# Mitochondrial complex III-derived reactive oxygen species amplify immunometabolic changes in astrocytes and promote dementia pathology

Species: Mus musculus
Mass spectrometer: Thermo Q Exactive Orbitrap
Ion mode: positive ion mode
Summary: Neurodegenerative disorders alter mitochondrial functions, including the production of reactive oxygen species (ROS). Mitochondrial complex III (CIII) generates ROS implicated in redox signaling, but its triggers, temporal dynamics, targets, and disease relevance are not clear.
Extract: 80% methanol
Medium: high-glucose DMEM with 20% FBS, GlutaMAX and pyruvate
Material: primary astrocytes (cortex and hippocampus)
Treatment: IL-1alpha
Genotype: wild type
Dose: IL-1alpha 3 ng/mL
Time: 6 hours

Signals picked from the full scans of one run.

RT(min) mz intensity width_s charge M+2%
10.53 181.037 6.6e5 5 - -
10.53 88.063 6.5e5 9 - -
10.55 90.055 6.9e6 13 - -
10.55 104.070 2.0e6 11 - -
10.55 225.053 4.9e5 11 - -
10.55 76.076 3.7e5 9 - -
10.57 171.076 2.5e7 14 1 1
10.57 137.071 1.4e7 14 1 -
10.57 147.081 3.9e6 11 - -
10.57 169.058 2.7e6 8 1 -
10.57 446.053 1.5e6 13 - -
10.57 444.055 1.4e6 12 - -
10.57 130.056 7.2e5 12 - -
10.57 503.050 4.7e5 5 - -
10.57 660.062 3.8e5 18 - -
10.59 713.065 8.7e6 22 - -
10.59 711.068 7.1e6 22 1 -
10.59 130.055 1.7e6 15 - -
10.59 719.056 1.7e6 22 - -
10.59 130.054 1.5e6 13 - -
10.59 178.071 1.4e6 28 - -
10.59 310.112 1.2e6 12 1 -
10.59 707.074 8.2e5 22 1 -
10.59 391.052 7.8e5 22 - -
10.59 553.058 6.9e5 21 - -
10.59 147.064 5.9e5 12 - -
10.59 170.057 5.2e5 17 - -
10.65 137.071 6.6e6 8 - -
10.67 83.060 3.7e6 26 - -
10.69 101.071 2.1e6 8 - -
10.69 196.006 8.0e5 32 1 26
10.71 123.055 2.0e6 8 - -
10.75 144.982 9.1e5 31 - -
10.77 133.060 4.2e6 11 1 -
10.77 664.115 3.5e6 12 1 6
10.77 123.055 2.5e6 7 1 -
10.77 332.561 2.1e6 12 2 -
10.77 163.071 1.5e6 6 - -
10.77 318.129 4.9e5 26 - -
10.77 182.033 4.1e5 46 - -
10.77 266.123 4.0e5 12 1 -
10.79 120.065 5.8e6 23 - -
10.79 104.070 1.5e6 23 - -
10.81 88.039 4.6e5 5 - -
10.83 106.050 2.3e7 6 - -
10.83 76.039 2.1e7 5 1 1
10.83 117.066 2.3e6 7 1 5
10.83 199.056 4.0e5 13 - -
10.85 216.063 1.6e7 13 1 1
10.85 309.128 1.3e7 12 1 2
10.85 227.113 5.9e6 13 1 -
10.85 118.061 4.8e6 13 1 -
10.85 284.079 1.6e6 16 1 -
10.85 451.073 4.2e5 10 2 -
10.91 238.045 3.5e6 12 1 -
10.91 431.118 6.5e5 8 1 -
10.91 198.052 6.2e5 13 - -
10.91 260.026 5.2e5 11 - -
10.91 150.076 4.4e5 12 - -
10.93 88.039 2.5e6 7 1 -
10.93 107.053 2.2e6 8 - -
10.93 123.055 1.8e6 13 - -
10.93 162.076 1.1e6 12 1 55
10.93 343.074 5.4e5 8 1 12
10.95 106.050 6.8e7 7 1 1
10.95 156.077 3.2e7 16 1 -
10.95 130.050 2.7e7 8 - -
10.95 399.144 2.0e7 10 1 4
10.95 212.095 8.0e6 19 1 4
10.95 331.110 1.6e6 7 1 -
10.95 169.058 1.5e6 7 1 -
10.95 365.105 1.5e6 8 1 -
10.95 110.071 6.4e5 17 1 -
10.95 150.014 5.0e5 10 - -
10.95 194.084 4.5e5 22 1 -
10.95 272.079 4.0e5 13 - -
10.95 175.119 3.9e5 11 - -
10.97 176.103 1.0e7 10 1 1
10.97 159.076 3.9e6 10 1 -
10.97 198.085 1.7e6 7 1 -
10.97 233.061 5.4e5 10 1 17
10.97 338.104 5.3e5 8 - -
10.97 89.107 5.1e5 5 - -
10.97 274.088 4.4e5 10 - -
10.97 234.076 4.1e5 10 - -
10.97 164.092 3.8e5 8 - -
10.99 214.059 3.9e5 7 - -
11.01 262.050 1.1e7 12 1 3
11.03 185.070 4.7e5 5 - -
11.03 399.130 4.3e5 7 - -
11.05 311.084 5.2e5 7 1 -
11.07 83.060 6.0e6 12 - -
11.07 251.069 7.7e5 13 1 -
11.09 206.055 2.7e6 13 1 -
11.09 286.590 8.6e5 6 2 -
11.09 389.121 7.0e5 8 1 -
11.09 582.210 6.1e5 7 1 -
11.09 395.160 5.8e5 11 1 -
11.09 378.124 5.6e5 7 2 -
11.11 184.073 2.8e8 16 1 1
11.11 258.110 5.4e6 5 1 -
11.11 132.077 2.3e6 5 - -
11.11 199.001 1.2e6 6 - -
11.11 104.107 8.4e5 7 - -
11.11 185.070 8.1e5 14 - -
11.11 125.000 6.3e5 8 - -
11.11 550.205 5.1e5 7 1 -
11.11 200.997 4.6e5 6 - -
11.11 242.126 4.2e5 7 - -
11.11 268.102 4.0e5 14 - -
11.13 367.139 4.6e7 10 1 2
11.13 427.105 1.9e6 10 1 -
11.19 339.107 5.3e5 11 - -
11.21 83.060 4.2e6 7 - -
11.21 79.021 4.7e5 409 - -
11.23 90.055 1.3e6 24 - -
11.23 513.140 1.2e6 13 1 -
11.23 156.042 5.1e5 12 - -
11.25 308.090 8.8e7 13 1 4
11.25 491.156 3.3e6 11 1 2
11.25 245.113 1.7e6 11 1 -
11.25 219.097 1.1e6 17 1 -
11.25 250.047 9.7e5 13 1 -
11.25 179.048 7.9e5 12 - -
11.25 428.178 5.2e5 11 1 -
11.25 276.118 4.6e5 20 1 -
11.25 125.000 3.8e5 10 - -
11.27 615.174 1.6e6 11 1 10
11.29 637.155 4.5e5 12 1 -
11.35 330.072 6.5e6 21 1 5
11.35 306.129 5.8e6 12 1 2
11.35 84.044 1.1e6 6 - -
11.35 175.071 6.0e5 12 - -
11.35 148.052 5.0e5 14 - -
11.35 119.089 4.8e5 383 - -
11.35 329.091 4.2e5 12 1 -
11.35 148.079 3.8e5 17 - -
11.37 328.111 9.0e5 13 1 -
11.37 477.113 4.6e5 13 - -
11.45 249.108 9.6e6 13 1 1
11.45 83.060 4.6e6 11 - -
11.45 346.046 8.5e5 19 - -
11.45 271.089 7.3e5 11 1 -
11.47 148.060 2.3e8 11 1 1
11.47 130.050 3.1e7 11 1 1
11.47 149.063 1.4e7 11 1 1
11.47 102.055 5.0e6 8 1 -
11.47 171.076 3.5e6 14 1 -
11.47 84.044 3.0e6 10 1 -
11.47 317.082 1.4e6 10 1 11
11.47 123.055 1.2e6 135 - -
11.47 120.065 1.2e6 108 - -
11.47 81.045 1.1e6 135 - -
11.47 282.118 4.9e5 11 1 -
11.49 156.077 1.0e7 47 1 -
11.49 231.097 8.6e5 14 - -
11.49 192.024 3.9e5 12 - -
11.49 103.086 3.8e5 59 - -
11.51 288.074 1.9e6 13 1 4
11.51 148.068 6.9e5 11 1 33
11.51 162.068 4.8e5 6 - -
11.51 435.127 4.4e5 11 1 -
11.53 83.060 4.3e6 38 - -
11.55 331.098 8.7e5 12 1 13
11.57 116.070 3.6e6 8 1 -
11.57 98.060 5.8e5 8 - -
11.57 310.056 3.9e5 13 - -
11.59 162.076 1.1e8 13 1 1
11.59 144.065 1.3e7 12 1 1
11.59 165.051 4.3e6 94 - -
11.59 212.095 3.9e6 24 - -
11.59 184.058 1.5e6 12 1 -
11.59 114.091 1.0e6 462 - -
11.59 185.092 6.8e5 13 - -
11.59 345.113 4.8e5 10 1 14
11.59 225.072 4.2e5 83 - -
11.61 124.087 4.9e5 390 - -
11.65 118.086 9.2e6 368 - -
11.65 152.047 9.7e5 272 1 30
11.65 171.112 4.6e5 382 - -
11.71 134.045 1.9e7 13 1 1
11.71 116.034 6.2e5 13 - -
11.71 219.097 4.6e5 13 - -
11.71 178.008 4.6e5 13 - -
11.71 157.061 4.2e5 15 - -
11.73 276.118 1.7e6 13 1 -
11.73 88.039 1.2e6 13 - -
11.81 275.052 2.3e6 12 1 2
11.81 297.034 4.1e5 12 - -
11.83 205.082 6.4e6 12 1 1
11.85 199.043 9.8e5 13 1 -
11.87 164.055 5.7e6 13 1 1
11.87 104.070 1.6e6 52 1 -
11.89 310.112 9.6e5 12 1 -
11.89 160.075 6.7e5 37 - -
11.89 233.149 3.8e5 13 1 -
11.91 234.077 6.6e5 20 1 6
11.91 263.061 5.6e5 16 1 15
11.91 164.008 4.5e5 13 - -
11.93 276.155 5.5e5 13 1 -
